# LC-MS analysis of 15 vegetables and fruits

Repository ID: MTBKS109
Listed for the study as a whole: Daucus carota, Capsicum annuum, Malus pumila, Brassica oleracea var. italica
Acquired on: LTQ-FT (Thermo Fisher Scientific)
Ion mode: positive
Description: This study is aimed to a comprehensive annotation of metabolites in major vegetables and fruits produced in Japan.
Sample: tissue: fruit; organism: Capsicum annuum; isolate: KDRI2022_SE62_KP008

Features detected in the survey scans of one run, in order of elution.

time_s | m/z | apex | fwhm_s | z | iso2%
3155 | 703.229 | 2.6e5 | 14 | - | -
3159 | 393.102 | 3.8e5 | 18 | 1 | -
3162 | 411.113 | 2.5e6 | 18 | 1 | 3
3162 | 591.176 | 2.0e6 | 18 | 1 | 6
3162 | 926.422 | 1.5e6 | 18 | 1 | 13
3162 | 909.397 | 4.5e5 | 18 | 1 | 13
3162 | 573.166 | 4.4e5 | 18 | 1 | -
3162 | 1019.296 | 4.3e5 | 18 | 1 | -
3162 | 1181.347 | 4.1e5 | 13 | 1 | -
3162 | 301.216 | 3.1e5 | 13 | 1 | -
3162 | 249.060 | 2.7e5 | 18 | - | -
3164 | 1132.545 | 4.7e5 | 19 | 2 | -
3168 | 630.260 | 1.8e6 | 17 | 1 | 8
3168 | 932.484 | 7.4e5 | 19 | 1 | 17
3171 | 468.207 | 1.2e6 | 20 | 1 | -
3176 | 575.181 | 1.0e6 | 16 | 1 | 7
3176 | 707.223 | 7.6e5 | 16 | 1 | -
3176 | 721.239 | 7.0e5 | 13 | 1 | -
3176 | 853.282 | 4.8e5 | 13 | 1 | -
3176 | 743.420 | 3.1e5 | 13 | 1 | -
3176 | 1304.584 | 2.6e5 | 13 | - | -
3179 | 978.491 | 2.2e6 | 19 | 2 | -
3179 | 1348.782 | 6.3e5 | 13 | 1 | 33
3187 | 485.165 | 5.7e5 | 14 | 1 | -
3187 | 1072.480 | 5.2e5 | 24 | 1 | 22
3189 | 1060.019 | 1.7e6 | 15 | 1 | -
3189 | 1059.501 | 1.3e6 | 15 | 1 | -
3192 | 753.229 | 2.4e6 | 21 | 1 | 8
3192 | 591.177 | 1.9e6 | 19 | 1 | 8
3192 | 411.113 | 1.6e6 | 19 | 1 | 3
3192 | 1055.454 | 7.6e5 | 19 | 1 | 20
3192 | 463.269 | 7.5e5 | 15 | 1 | -
3192 | 1487.746 | 7.3e5 | 15 | 1 | 34
3192 | 609.326 | 5.9e5 | 19 | 1 | 10
3192 | 1041.611 | 4.3e5 | 19 | 1 | -
3192 | 573.166 | 4.1e5 | 21 | 1 | -
3192 | 735.220 | 3.7e5 | 21 | 1 | -
3192 | 303.232 | 3.4e5 | 19 | - | -
3192 | 465.284 | 2.7e5 | 19 | 1 | -
3192 | 445.258 | 2.7e5 | 19 | 1 | -
